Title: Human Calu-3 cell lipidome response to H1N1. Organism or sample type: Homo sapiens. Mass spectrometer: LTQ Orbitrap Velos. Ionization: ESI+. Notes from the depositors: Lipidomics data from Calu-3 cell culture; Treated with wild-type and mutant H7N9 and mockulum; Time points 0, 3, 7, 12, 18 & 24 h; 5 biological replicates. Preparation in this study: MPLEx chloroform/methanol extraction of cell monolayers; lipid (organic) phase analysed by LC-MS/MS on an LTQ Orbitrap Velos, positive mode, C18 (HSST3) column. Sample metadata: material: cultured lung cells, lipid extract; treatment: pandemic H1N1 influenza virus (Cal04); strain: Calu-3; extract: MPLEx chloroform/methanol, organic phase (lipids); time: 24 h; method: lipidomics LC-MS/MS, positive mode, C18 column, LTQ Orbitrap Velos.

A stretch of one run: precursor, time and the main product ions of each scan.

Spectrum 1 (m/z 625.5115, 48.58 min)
M/Z, height
91.053, 18
93.069, 12
95.084, 26
97.100, 9
105.069, 15
107.084, 11
109.100, 17
119.084, 16
121.100, 18
131.084, 10
133.099, 16
135.115, 14
203.176, 17
265.249, 15
339.285, 100
341.301, 15
393.295, 8
625.510, 95

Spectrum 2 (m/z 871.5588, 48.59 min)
M/Z, height
184.071, 55
185.075, 6
203.050, 5
261.035, 7
283.015, 100
343.256, 5
385.273, 8
505.222, 5
589.512, 13
611.537, 26
792.866, 5

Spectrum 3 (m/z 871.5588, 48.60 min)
M/Z, height
283.037, 14
487.397, 8
505.303, 18
588.006, 5
589.602, 15
611.564, 100
626.512, 5
835.877, 5
853.775, 15

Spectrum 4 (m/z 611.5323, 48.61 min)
M/Z, height
91.053, 11
93.069, 11
95.085, 31
97.100, 100
105.069, 8
107.084, 11
109.100, 21
111.116, 46
119.085, 11
121.100, 13
123.115, 9
125.131, 7
131.084, 7
133.100, 9
285.005, 7
287.234, 7
355.066, 12
356.066, 20

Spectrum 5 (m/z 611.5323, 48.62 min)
M/Z, height
135.143, 13
165.140, 13
171.096, 20
177.204, 11
185.151, 10
207.246, 11
209.155, 11
225.240, 13
227.124, 13
269.209, 99
281.284, 29
287.281, 15
289.312, 41
295.175, 13
307.328, 100
325.341, 13
357.162, 11
371.050, 13

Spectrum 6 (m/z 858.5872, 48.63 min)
M/Z, height
184.104, 100
258.123, 13
503.197, 12
521.216, 18
553.373, 10
594.646, 13
601.606, 25
651.726, 15
670.395, 8
673.533, 16
699.543, 8
729.446, 8
757.691, 8
760.957, 9
784.670, 12
799.657, 34
840.741, 59
841.588, 23

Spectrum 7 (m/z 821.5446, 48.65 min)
M/Z, height
184.040, 40
339.199, 17
383.223, 22
407.318, 18
461.438, 30
463.327, 100
464.224, 92
465.221, 55
466.324, 22
483.256, 31
563.357, 28
649.596, 41
676.715, 17
718.667, 24
732.742, 30
758.710, 43
762.913, 61
803.656, 51

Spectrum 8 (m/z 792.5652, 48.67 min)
M/Z, height
184.089, 67
298.199, 30
354.161, 10
497.564, 12
586.129, 26
608.014, 11
609.516, 85
618.842, 27
638.353, 10
646.604, 11
647.310, 29
660.616, 14
677.690, 17
701.335, 13
733.510, 100
736.701, 17
774.675, 55
775.280, 13

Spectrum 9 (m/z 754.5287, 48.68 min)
M/Z, height
184.085, 100
217.127, 6
407.108, 6
467.100, 4
487.380, 4
565.411, 9
570.597, 10
572.402, 21
613.844, 8
693.360, 7
694.595, 73
695.407, 52
735.674, 20
736.730, 6
737.718, 15

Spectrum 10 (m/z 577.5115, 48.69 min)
M/Z, height
93.069, 4
95.085, 53
97.100, 23
107.084, 5
109.100, 39
111.116, 10
121.100, 13
123.115, 17
135.115, 14
137.131, 9
149.131, 9
151.146, 6
163.146, 5
165.162, 5
239.234, 13
247.239, 8
265.249, 21
577.512, 100

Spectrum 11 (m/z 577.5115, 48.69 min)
M/Z, height
123.090, 5
135.091, 9
149.135, 5
151.073, 8
165.137, 8
221.214, 5
239.186, 48
247.263, 16
265.195, 100
266.311, 8
303.317, 7
320.689, 4
321.304, 34
322.281, 7
503.541, 19
521.639, 4
559.457, 5

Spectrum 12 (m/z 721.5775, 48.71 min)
M/Z, height
184.099, 100
255.193, 16
279.194, 16
451.376, 19
465.357, 27
497.031, 17
661.296, 15
704.878, 91
705.605, 86
714.058, 24

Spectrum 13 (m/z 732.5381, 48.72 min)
M/Z, height
183.987, 100
185.046, 22
185.980, 5
610.401, 5
715.609, 5

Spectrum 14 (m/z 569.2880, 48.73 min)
M/Z, height
401.102, 19
457.163, 100
513.225, 14

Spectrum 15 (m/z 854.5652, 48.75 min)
M/Z, height
177.221, 10
184.016, 100
213.080, 10
227.289, 26
255.224, 20
507.458, 11
599.469, 16
634.530, 15
671.687, 18
712.751, 19
767.469, 75
792.522, 15
794.404, 15
795.562, 18
817.541, 10
818.769, 12
836.672, 81
837.663, 58

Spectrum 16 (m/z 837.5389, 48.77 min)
M/Z, height
184.060, 7
481.414, 9
499.272, 13
525.259, 10
539.941, 15
651.560, 8
652.502, 84
679.169, 7
697.028, 8
701.157, 8
739.432, 12
743.344, 8
750.481, 7
752.659, 34
777.507, 10
778.495, 9
779.608, 9
819.733, 100

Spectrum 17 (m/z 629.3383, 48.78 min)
M/Z, height
163.140, 10
192.847, 7
246.262, 12
266.279, 8
271.229, 18
289.218, 11
315.186, 8
328.288, 9
339.394, 35
340.335, 100
341.355, 54
345.309, 14
441.507, 9
448.953, 10
516.119, 7
572.683, 8
573.640, 12
611.715, 7

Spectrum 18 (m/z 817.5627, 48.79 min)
M/Z, height
184.071, 100
185.074, 10
219.171, 14

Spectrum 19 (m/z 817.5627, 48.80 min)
M/Z, height
183.979, 64
219.180, 39
483.366, 25
535.586, 29
554.288, 27
573.587, 27
576.368, 19
632.753, 43
634.281, 38
635.411, 27
645.846, 25
688.504, 44
716.524, 23
758.543, 53
774.736, 36
785.478, 17
799.657, 98
817.560, 100

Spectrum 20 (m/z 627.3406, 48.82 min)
M/Z, height
265.288, 5
271.223, 7
339.292, 100
345.312, 11

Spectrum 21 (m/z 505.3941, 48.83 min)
M/Z, height
282.092, 65
284.034, 34
292.361, 34
313.269, 39
335.140, 20
351.814, 20
390.394, 47
411.404, 24
415.313, 21
417.353, 35
428.755, 47
443.541, 23
445.308, 100
457.795, 78
473.225, 25
484.867, 51
488.378, 20
489.135, 24

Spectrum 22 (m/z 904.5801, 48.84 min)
M/Z, height
287.063, 50
476.321, 17
550.534, 16
597.455, 16
603.681, 25
628.230, 18
643.414, 39
649.537, 23
742.589, 27
754.952, 21
759.910, 30
816.698, 18
841.637, 25
846.693, 56
858.533, 21
868.782, 39
886.720, 100
887.739, 89

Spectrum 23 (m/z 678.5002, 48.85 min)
M/Z, height
160.141, 9
184.044, 100
280.200, 10
396.304, 9
422.047, 8
439.466, 4
451.387, 16
460.452, 10
491.542, 15
510.909, 9
525.490, 10
533.331, 6
560.479, 21
591.562, 10
621.976, 14
656.340, 34
661.514, 14
662.500, 7

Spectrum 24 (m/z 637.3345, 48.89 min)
M/Z, height
184.071, 3
255.074, 2
281.127, 5
311.137, 10
337.188, 6
353.183, 2
367.199, 14
375.107, 6
385.209, 4
431.169, 35
581.227, 2
637.333, 100

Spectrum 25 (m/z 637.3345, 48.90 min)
M/Z, height
282.103, 4
337.185, 5
367.234, 15
368.313, 9
375.194, 36
376.177, 21
431.204, 76
432.223, 71
525.402, 6
581.258, 100
582.419, 4

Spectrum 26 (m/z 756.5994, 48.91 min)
M/Z, height
184.032, 100
185.223, 49
437.421, 17
478.420, 31
494.304, 15
532.105, 34
583.135, 18
629.655, 22
655.700, 23
670.955, 20
683.385, 44
697.517, 24
698.648, 74
699.312, 16
721.620, 26
725.515, 53
728.454, 25
739.340, 31

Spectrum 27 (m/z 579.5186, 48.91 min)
M/Z, height
95.085, 80
96.088, 25
97.100, 33
98.104, 12
109.100, 56
110.103, 21
111.116, 14
121.100, 21
122.103, 10
123.116, 27
135.115, 21
136.119, 10
149.131, 11
239.234, 13
240.237, 12
265.250, 19
266.253, 22
579.519, 100

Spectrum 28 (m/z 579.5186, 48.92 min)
M/Z, height
123.156, 5
124.093, 6
137.037, 10
151.073, 8
165.146, 12
239.227, 49
240.147, 45
247.211, 13
248.234, 17
265.191, 71
266.201, 100
267.318, 15
321.271, 35
322.202, 26
323.279, 18
504.498, 40
505.613, 8
522.570, 6

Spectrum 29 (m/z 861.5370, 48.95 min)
M/Z, height
184.071, 20
265.005, 5
283.015, 100
284.019, 33
285.020, 23
577.514, 5
578.515, 6
579.517, 19

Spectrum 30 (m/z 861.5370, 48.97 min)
M/Z, height
282.964, 100
283.931, 33
284.913, 25
519.668, 5
577.644, 10
578.684, 19
579.523, 36
599.657, 10
600.617, 12
601.637, 32
676.514, 5
699.311, 6
801.994, 4
803.726, 4
829.539, 5
843.646, 7

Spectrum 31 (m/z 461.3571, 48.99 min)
M/Z, height
99.103, 28
141.105, 60
149.066, 10
155.083, 48
211.146, 4
289.243, 100
303.096, 82
307.209, 46
321.219, 52
403.403, 4
405.147, 8
443.393, 10

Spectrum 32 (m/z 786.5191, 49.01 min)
M/Z, height
184.072, 100
437.465, 4
508.459, 8
518.348, 5
522.474, 13
601.556, 27
603.660, 14
645.612, 13
688.544, 14
696.529, 5
727.413, 33
767.638, 6
768.625, 51
769.401, 4

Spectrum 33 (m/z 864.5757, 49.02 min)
M/Z, height
183.958, 18
258.096, 31
282.856, 25
425.386, 31
520.584, 23
526.464, 22
540.501, 20
544.364, 24
550.370, 19
607.494, 100
657.417, 26
665.576, 63
702.142, 18
763.521, 73
805.636, 33
846.696, 93
847.692, 37
864.575, 71

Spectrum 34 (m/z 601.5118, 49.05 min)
M/Z, height
91.053, 11
93.069, 32
95.084, 57
97.100, 15
105.069, 9
107.084, 27
109.100, 36
121.100, 32
123.115, 22
131.084, 8
135.115, 23
137.131, 9
149.131, 10
205.192, 14
239.233, 10
271.239, 9
313.270, 100
601.511, 63

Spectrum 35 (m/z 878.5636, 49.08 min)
M/Z, height
184.057, 66
301.027, 29
431.174, 12
493.480, 19
506.680, 13
521.409, 16
532.321, 15
551.441, 13
655.722, 14
695.482, 15
750.287, 12
818.743, 32
819.737, 100
822.750, 27
834.384, 19
850.968, 14
860.724, 58
861.864, 20

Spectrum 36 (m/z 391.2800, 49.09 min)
M/Z, height
148.951, 74
195.191, 97
209.117, 41
219.202, 29
264.972, 100
271.309, 13
294.300, 16
295.245, 22
314.700, 15
325.336, 73
335.650, 69
338.298, 21
373.288, 73

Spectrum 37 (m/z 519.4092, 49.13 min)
M/Z, height
223.166, 8
262.300, 20
282.243, 8
285.176, 8
345.210, 13
351.340, 7
393.377, 7
431.196, 7
467.214, 10
487.494, 11
489.592, 16
501.382, 100
502.307, 38
503.089, 9
504.025, 14
509.461, 7
510.520, 12
514.269, 16

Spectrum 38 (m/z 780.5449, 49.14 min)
M/Z, height
184.016, 100
762.540, 6
766.611, 4

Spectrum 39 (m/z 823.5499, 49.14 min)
M/Z, height
120.964, 21
184.071, 100
185.075, 9
222.010, 9
339.284, 27
365.300, 28
387.281, 6
455.444, 4
459.246, 14
485.258, 16

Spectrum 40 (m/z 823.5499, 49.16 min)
M/Z, height
184.133, 10
186.051, 6
221.880, 11
441.116, 8
457.211, 9
459.249, 100
483.149, 10
485.284, 51
523.651, 7
550.443, 5
708.868, 5
718.798, 6
721.492, 5
722.515, 6
736.440, 7
760.705, 6
777.967, 7
805.447, 11

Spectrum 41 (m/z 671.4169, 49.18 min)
M/Z, height
183.995, 100
333.204, 21
361.448, 9
374.105, 11
391.182, 12
414.382, 21
488.745, 12
502.926, 13
557.423, 10
597.773, 17
611.494, 28
612.471, 61
613.518, 24
632.879, 15
636.077, 43
653.500, 16
654.584, 27
655.491, 9

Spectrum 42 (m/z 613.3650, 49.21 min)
M/Z, height
444.175, 9
445.179, 12
499.234, 5
500.236, 47
501.240, 100
556.299, 6
557.301, 25

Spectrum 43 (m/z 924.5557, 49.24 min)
M/Z, height
327.098, 13
345.280, 12
488.121, 12
504.190, 12
577.755, 64
587.237, 12
638.318, 10
645.071, 12
664.441, 100
730.670, 68
762.410, 23
795.827, 11
864.016, 12
864.652, 14
893.069, 15
905.827, 12
906.925, 36
907.799, 14

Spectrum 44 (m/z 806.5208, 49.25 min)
M/Z, height
102.054, 11
184.071, 100
185.075, 15
186.075, 7
607.500, 6

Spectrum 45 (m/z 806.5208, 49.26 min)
M/Z, height
184.036, 97
241.220, 11
326.965, 16
370.232, 71
411.301, 15
533.491, 24
588.431, 100
589.061, 24
607.622, 85
625.555, 22
647.885, 16
665.697, 16
687.573, 10
705.536, 27
747.545, 18
771.310, 10
788.774, 36
789.664, 10

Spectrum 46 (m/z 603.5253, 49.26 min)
M/Z, height
93.069, 24
95.085, 100
97.100, 44
107.084, 22
109.100, 60
111.116, 17
121.100, 48
123.115, 23
135.115, 43
137.131, 8
149.131, 24
151.146, 5
163.146, 11
165.162, 5
177.162, 5
247.239, 8
265.249, 14
603.525, 8

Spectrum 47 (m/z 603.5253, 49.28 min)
M/Z, height
135.101, 9
137.104, 6
149.053, 7
165.095, 5
247.306, 22
248.154, 7
265.202, 100
266.162, 6
303.270, 6
314.256, 18
315.253, 16
321.264, 41
322.265, 9
339.246, 6
342.319, 6
343.336, 8
391.303, 5
529.466, 15

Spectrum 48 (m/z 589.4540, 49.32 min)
M/Z, height
313.266, 100
314.282, 9
321.278, 4
327.289, 31

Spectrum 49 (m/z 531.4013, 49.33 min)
M/Z, height
105.093, 11
111.055, 9
167.077, 18
273.237, 81
291.216, 43
305.378, 5
345.201, 100
357.981, 16
471.298, 8
475.358, 20
486.047, 13
487.670, 21
513.586, 85

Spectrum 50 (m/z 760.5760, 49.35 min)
M/Z, height
184.018, 100
522.459, 8
575.545, 47
619.594, 5
742.583, 12

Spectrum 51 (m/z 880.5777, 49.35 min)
M/Z, height
184.071, 100
286.987, 19

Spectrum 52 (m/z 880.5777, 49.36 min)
M/Z, height
184.049, 24
287.005, 53
355.245, 9
524.297, 11
549.344, 18
550.569, 9
599.404, 22
602.394, 13
726.674, 10
730.053, 22
740.592, 9
751.689, 13
798.913, 9
804.917, 9
821.677, 100
829.694, 10
862.608, 58
863.622, 11

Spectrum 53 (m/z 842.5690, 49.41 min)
M/Z, height
266.170, 39
406.433, 51
482.374, 29
518.595, 33
523.083, 26
601.413, 26
612.547, 46
617.529, 29
622.274, 26
640.308, 47
659.668, 100
746.784, 40
766.550, 42
783.694, 94
787.466, 31
805.952, 31
811.807, 34
824.751, 69

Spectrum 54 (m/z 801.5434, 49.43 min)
M/Z, height
184.028, 56
308.048, 9
339.242, 10
469.072, 8
482.767, 9
489.290, 11
561.171, 12
590.601, 11
616.166, 8
682.939, 16
684.736, 15
689.255, 20
697.403, 14
703.677, 16
727.521, 10
742.663, 29
783.770, 100
784.611, 15

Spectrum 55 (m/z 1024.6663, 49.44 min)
M/Z, height
520.607, 40
538.490, 8
844.805, 6
862.780, 12
1006.679, 100
1007.795, 6

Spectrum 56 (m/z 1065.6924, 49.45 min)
M/Z, height
341.192, 10
470.981, 10
590.267, 9
609.485, 12
624.394, 8
668.221, 8
697.232, 8
751.584, 11
790.456, 8
799.213, 13
902.613, 6
903.485, 30
904.941, 5
929.836, 14
991.973, 10
1005.738, 8
1047.855, 25
1065.683, 100

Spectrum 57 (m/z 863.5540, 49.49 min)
M/Z, height
283.053, 20
427.335, 30
499.223, 17
519.415, 67
520.646, 35
521.599, 30
525.290, 42
537.509, 65
538.569, 60
539.615, 71
579.670, 28
593.316, 26
603.620, 17
701.689, 18
777.774, 25
787.445, 26
803.514, 41
845.717, 100

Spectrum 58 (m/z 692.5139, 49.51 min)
M/Z, height
184.079, 100
185.007, 14
186.127, 7
393.439, 6
569.812, 16
570.521, 12
633.439, 5
634.724, 5
675.504, 6
676.547, 8

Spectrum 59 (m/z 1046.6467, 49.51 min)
M/Z, height
884.597, 13
885.598, 1
1046.646, 100

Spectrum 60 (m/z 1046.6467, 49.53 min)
M/Z, height
884.678, 100
885.630, 17

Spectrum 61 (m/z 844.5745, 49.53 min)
M/Z, height
184.071, 19
252.266, 14
264.266, 100
282.276, 12

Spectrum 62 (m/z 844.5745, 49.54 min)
M/Z, height
264.233, 95
490.522, 14
502.502, 94
520.563, 100
682.624, 16
826.571, 4

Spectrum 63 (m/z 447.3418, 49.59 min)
M/Z, height
141.070, 51
149.013, 12
289.096, 100
307.180, 19
429.386, 20

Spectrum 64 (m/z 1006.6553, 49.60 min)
M/Z, height
252.266, 12
264.266, 100
265.269, 8
282.276, 15
502.492, 5
504.508, 7
520.503, 10

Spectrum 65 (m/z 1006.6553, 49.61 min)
M/Z, height
264.176, 58
490.502, 5
502.494, 65
504.562, 10
520.519, 100
682.637, 17
844.591, 52

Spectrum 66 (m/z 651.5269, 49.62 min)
M/Z, height
91.053, 100
93.069, 57
95.084, 94
97.100, 23
105.069, 65
107.084, 31
109.100, 51
117.068, 63
119.084, 56
121.100, 18
123.115, 18
129.068, 22
131.084, 70
133.100, 28
143.084, 26
145.099, 46
159.115, 20
184.071, 71

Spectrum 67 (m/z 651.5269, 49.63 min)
M/Z, height
157.137, 6
169.066, 11
170.987, 10
183.137, 10
184.049, 7
185.052, 8
197.166, 7
199.109, 8
201.106, 8
225.136, 7
227.172, 6
253.173, 7
267.264, 7
293.258, 10
339.357, 6
341.257, 100
367.207, 27
651.518, 29

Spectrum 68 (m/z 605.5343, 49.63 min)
M/Z, height
95.084, 21
96.088, 6
97.100, 10
98.103, 4
109.100, 14
110.103, 6
111.116, 6
121.100, 11
122.103, 5
123.115, 5
135.115, 10
136.118, 6
149.131, 6
248.242, 5
265.249, 11
266.253, 15
267.256, 5
605.533, 100

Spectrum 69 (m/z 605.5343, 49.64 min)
M/Z, height
135.013, 11
163.176, 9
165.100, 11
247.309, 14
248.140, 33
265.280, 90
266.233, 100
267.213, 62
321.266, 21
322.331, 38
340.341, 7
341.105, 8
529.577, 6
530.673, 15
531.623, 43
548.583, 18
569.787, 11
587.464, 8

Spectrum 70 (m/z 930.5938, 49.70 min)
M/Z, height
224.242, 17
287.315, 77
486.264, 21
608.661, 30
647.325, 39
648.224, 14
674.789, 28
688.317, 27
734.377, 38
780.290, 17
796.010, 48
829.624, 29
871.584, 27
892.156, 33
895.675, 19
909.142, 36
913.123, 100
913.884, 20

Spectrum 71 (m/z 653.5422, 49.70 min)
M/Z, height
91.053, 60
93.069, 52
95.085, 100
97.100, 34
105.069, 49
107.084, 36
109.100, 64
119.084, 62
121.100, 64
123.115, 24
131.084, 30
133.100, 43
135.115, 46
147.115, 26
149.130, 23
203.177, 31
265.250, 27
653.540, 95

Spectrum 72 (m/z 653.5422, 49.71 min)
M/Z, height
145.084, 16
201.112, 19
203.193, 26
209.102, 14
247.210, 18
255.189, 17
259.143, 13
265.238, 44
297.295, 19
315.350, 23
335.235, 17
339.250, 57
341.065, 16
353.420, 13
371.406, 92
579.527, 19
636.497, 16
653.537, 100

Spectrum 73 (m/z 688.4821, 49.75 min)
M/Z, height
184.015, 100
278.086, 6
292.121, 18
342.423, 5
351.256, 14
416.393, 21
459.385, 20
499.415, 15
501.087, 10
525.927, 31
537.408, 7
547.571, 100
563.518, 24
646.759, 16
654.329, 30
671.800, 63

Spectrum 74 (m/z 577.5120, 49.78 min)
M/Z, height
93.069, 5
95.084, 46
97.100, 21
107.084, 5
109.100, 32
111.116, 10
121.100, 19
123.115, 18
135.115, 20
137.131, 9
149.131, 8
151.146, 5
219.208, 4
237.219, 5
239.234, 8
247.239, 6
265.249, 14
577.511, 100
